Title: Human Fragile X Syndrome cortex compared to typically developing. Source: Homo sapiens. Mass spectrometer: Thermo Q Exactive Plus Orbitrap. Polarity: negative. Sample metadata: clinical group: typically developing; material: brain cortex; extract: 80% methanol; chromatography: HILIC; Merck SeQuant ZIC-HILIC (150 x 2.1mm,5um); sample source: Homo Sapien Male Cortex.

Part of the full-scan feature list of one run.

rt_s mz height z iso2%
43 163.062 2.0e5 - -
43 82.040 2.0e5 - -
43 150.066 1.9e5 - -
43 157.051 1.9e5 - -
43 123.055 1.9e5 - -
43 159.067 1.7e5 - -
43 133.051 1.6e5 - -
43 107.024 1.6e5 - -
43 147.067 1.6e5 - -
43 186.078 1.5e5 - -
43 175.062 1.4e5 - -
43 124.051 1.4e5 - -
43 110.035 1.4e5 - -
43 162.066 1.3e5 - -
43 149.046 1.1e5 - -
43 144.056 1.1e5 - -
43 96.055 1.1e5 - -
43 189.078 1.0e5 - -
43 177.077 9.7e4 - -
43 198.078 9.6e4 - -
43 172.062 9.3e4 - -
43 138.066 8.4e4 - -
43 173.046 8.1e4 - -
43 99.019 8.0e4 - -
43 160.051 7.8e4 - -
43 146.035 7.5e4 - -
43 116.024 7.5e4 - -
43 111.055 7.3e4 - -
43 202.073 7.1e4 - -
43 125.035 7.0e4 - -
43 134.071 6.9e4 - -
43 164.046 6.8e4 - -
43 108.056 6.8e4 - -
43 190.073 6.6e4 - -
43 123.019 6.5e4 - -
43 152.046 6.4e4 - -
43 97.039 6.1e4 - -
43 150.030 6.1e4 - -
43 213.089 5.9e4 - -
43 119.024 5.8e4 - -
43 187.062 5.7e4 - -
43 135.067 5.6e4 - -
43 210.078 5.6e4 - -
43 158.046 5.5e4 - -
43 174.078 5.4e4 - -
43 133.040 5.3e4 - -
43 200.094 5.3e4 - -
43 183.067 5.2e4 - -
43 225.089 5.1e4 - -
43 216.089 4.9e4 - -
43 184.062 4.6e4 - -
43 135.030 4.6e4 - -
43 135.055 4.6e4 - -
43 162.078 4.5e4 - -
43 204.088 4.3e4 - -
43 140.045 4.2e4 - -
43 176.057 4.2e4 - -
43 203.093 4.2e4 - -
43 158.071 4.2e4 - -
43 138.030 4.2e4 - -
43 188.093 4.0e4 - -
43 201.077 4.0e4 - -
43 113.034 3.8e4 - -
43 193.072 3.7e4 - -
43 191.093 3.5e4 - -
43 228.089 3.5e4 - -
43 112.039 3.4e4 - -
43 110.024 3.3e4 - -
43 200.057 3.2e4 - -
43 188.057 3.2e4 - -
43 237.089 3.1e4 - -
43 154.061 3.1e4 - -
43 116.034 3.0e4 - -
43 178.061 2.9e4 - -
44 115.075 2.1e5 - -
44 128.034 1.9e5 - -
44 90.008 1.8e5 - -
44 212.094 4.0e4 - -
50 109.040 3.7e5 - -
50 128.034 2.8e5 - -
50 135.030 3.1e4 - -
52 133.991 3.4e4 - -
53 116.071 2.7e5 - -
55 96.976 5.6e4 - -
56 83.024 2.7e5 - -
58 143.107 2.4e5 - -
61 116.071 2.2e5 - -
62 83.024 3.4e5 - -
62 148.051 1.0e5 - -
62 113.035 3.3e4 - -
63 137.060 3.7e4 - -
65 116.071 2.3e5 - -
65 122.966 3.3e4 - -
69 100.984 3.3e4 - -
71 132.056 3.4e5 - -
71 131.035 1.3e5 - -
71 133.040 3.9e4 - -
71 213.089 3.6e4 - -
71 119.060 3.6e4 - -
71 161.082 3.5e4 - -
